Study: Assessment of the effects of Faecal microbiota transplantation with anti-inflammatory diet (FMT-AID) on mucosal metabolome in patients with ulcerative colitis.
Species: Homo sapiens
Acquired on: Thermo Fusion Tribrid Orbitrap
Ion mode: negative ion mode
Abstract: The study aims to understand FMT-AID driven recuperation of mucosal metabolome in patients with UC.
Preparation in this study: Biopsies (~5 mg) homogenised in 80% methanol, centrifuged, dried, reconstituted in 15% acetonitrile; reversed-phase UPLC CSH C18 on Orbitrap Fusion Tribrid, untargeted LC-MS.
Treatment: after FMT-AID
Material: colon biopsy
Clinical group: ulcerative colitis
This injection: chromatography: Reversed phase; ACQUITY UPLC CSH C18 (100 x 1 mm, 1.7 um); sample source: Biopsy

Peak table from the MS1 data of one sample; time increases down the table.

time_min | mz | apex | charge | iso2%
11.62 | 689.5259 | 1.5e4 | - | -
11.62 | 171.9469 | 1.5e4 | - | -
11.65 | 775.5994 | 3.1e4 | 1 | -
11.65 | 462.2847 | 2.5e4 | - | -
11.65 | 392.2089 | 2.2e4 | - | -
11.65 | 410.3285 | 2.2e4 | - | -
11.65 | 762.5670 | 1.8e4 | - | -
11.65 | 615.4965 | 1.5e4 | - | -
11.65 | 557.2901 | 1.3e4 | - | -
11.65 | 433.1290 | 1.2e4 | - | -
11.68 | 492.3107 | 1.1e5 | 1 | -
11.68 | 407.1889 | 8.5e4 | 1 | -
11.68 | 596.5276 | 8.2e4 | 1 | -
11.68 | 548.2985 | 4.1e4 | - | -
11.68 | 494.3264 | 3.1e4 | - | -
11.68 | 262.9122 | 2.4e4 | - | -
11.68 | 375.2525 | 2.1e4 | - | -
11.68 | 734.3962 | 1.9e4 | - | -
11.68 | 621.5229 | 1.9e4 | - | -
11.68 | 408.2167 | 1.7e4 | - | -
11.71 | 253.2177 | 1.9e5 | 1 | -
11.71 | 530.3264 | 1.1e5 | 1 | -
11.71 | 353.1434 | 7.2e4 | - | -
11.71 | 194.9244 | 6.1e4 | - | -
11.71 | 744.4250 | 5.9e4 | 1 | -
11.71 | 552.5012 | 4.9e4 | 1 | -
11.71 | 401.1489 | 4.1e4 | - | -
11.71 | 383.1762 | 3.0e4 | - | -
11.71 | 610.5433 | 2.7e4 | - | -
11.71 | 426.2274 | 2.6e4 | - | -
11.71 | 353.3069 | 2.6e4 | - | -
11.71 | 321.2054 | 2.5e4 | - | -
11.71 | 375.2760 | 2.4e4 | - | -
11.71 | 598.5078 | 2.1e4 | - | -
11.71 | 598.3099 | 1.7e4 | - | -
11.71 | 684.4533 | 1.7e4 | - | -
11.71 | 451.1639 | 1.7e4 | - | -
11.71 | 403.1445 | 1.6e4 | - | -
11.71 | 600.5222 | 1.4e4 | - | -
11.71 | 297.1436 | 1.1e4 | - | -
11.73 | 599.5019 | 2.5e5 | 1 | -
11.73 | 824.5473 | 4.5e4 | 1 | -
11.73 | 790.5627 | 2.4e4 | - | -
11.73 | 815.5552 | 1.9e4 | - | -
11.73 | 585.3303 | 1.8e4 | - | -
11.73 | 620.3564 | 1.7e4 | - | -
11.73 | 365.2471 | 1.7e4 | - | -
11.73 | 896.5665 | 1.6e4 | - | -
11.73 | 339.1647 | 1.6e4 | - | -
11.73 | 621.3079 | 1.3e4 | - | -
11.73 | 819.5529 | 1.3e4 | - | -
11.73 | 411.0948 | 1.2e4 | - | -
11.73 | 161.9483 | 1.2e4 | - | -
11.76 | 778.5627 | 1.7e5 | 1 | 12
11.76 | 393.1727 | 1.6e5 | 1 | -
11.76 | 391.2264 | 1.6e5 | 1 | -
11.76 | 146.9233 | 9.2e4 | - | -
11.76 | 574.4241 | 6.7e4 | 1 | -
11.76 | 309.1752 | 6.0e4 | - | -
11.76 | 401.2917 | 4.9e4 | - | -
11.76 | 749.5743 | 3.2e4 | - | -
11.76 | 115.9182 | 3.1e4 | - | -
11.76 | 650.4993 | 1.9e4 | - | -
11.76 | 333.1359 | 1.7e4 | - | -
11.76 | 622.4107 | 1.7e4 | - | -
11.76 | 544.2688 | 1.6e4 | - | -
11.76 | 309.1021 | 1.4e4 | - | -
11.76 | 132.9819 | 1.2e4 | - | -
11.79 | 804.5790 | 9.5e4 | 1 | -
11.79 | 619.2906 | 9.4e4 | 1 | -
11.79 | 417.2421 | 7.4e4 | 1 | -
11.79 | 365.1412 | 6.9e4 | - | -
11.79 | 518.2877 | 4.9e4 | - | -
11.79 | 800.5476 | 4.2e4 | 1 | -
11.79 | 733.5525 | 3.0e4 | - | -
11.79 | 391.2630 | 2.6e4 | - | -
11.79 | 572.2944 | 2.6e4 | - | -
11.79 | 441.1277 | 2.0e4 | - | -
11.79 | 550.3165 | 2.0e4 | - | -
11.79 | 461.1603 | 1.8e4 | - | -
11.79 | 514.2867 | 1.4e4 | - | -
11.79 | 817.5820 | 1.4e4 | - | -
11.79 | 182.0459 | 1.2e4 | - | -
11.79 | 150.9344 | 1.2e4 | - | -
11.82 | 471.2433 | 1.5e5 | 1 | -
11.82 | 379.1570 | 1.3e5 | 1 | -
11.82 | 660.3704 | 1.1e5 | 1 | -
11.82 | 160.9766 | 8.9e4 | - | -
11.82 | 599.3219 | 7.5e4 | 1 | -
11.82 | 260.9167 | 5.6e4 | - | -
11.82 | 597.3063 | 5.4e4 | - | -
11.82 | 260.9026 | 4.2e4 | - | -
11.82 | 102.9335 | 3.8e4 | - | -
11.82 | 178.9490 | 3.8e4 | - | -
11.82 | 148.9390 | 3.1e4 | - | -
11.82 | 319.2285 | 2.6e4 | - | -
11.82 | 155.0017 | 2.4e4 | - | -
11.82 | 288.9370 | 2.3e4 | - | -
11.82 | 330.8998 | 2.1e4 | - | -
11.82 | 447.1446 | 1.9e4 | - | -
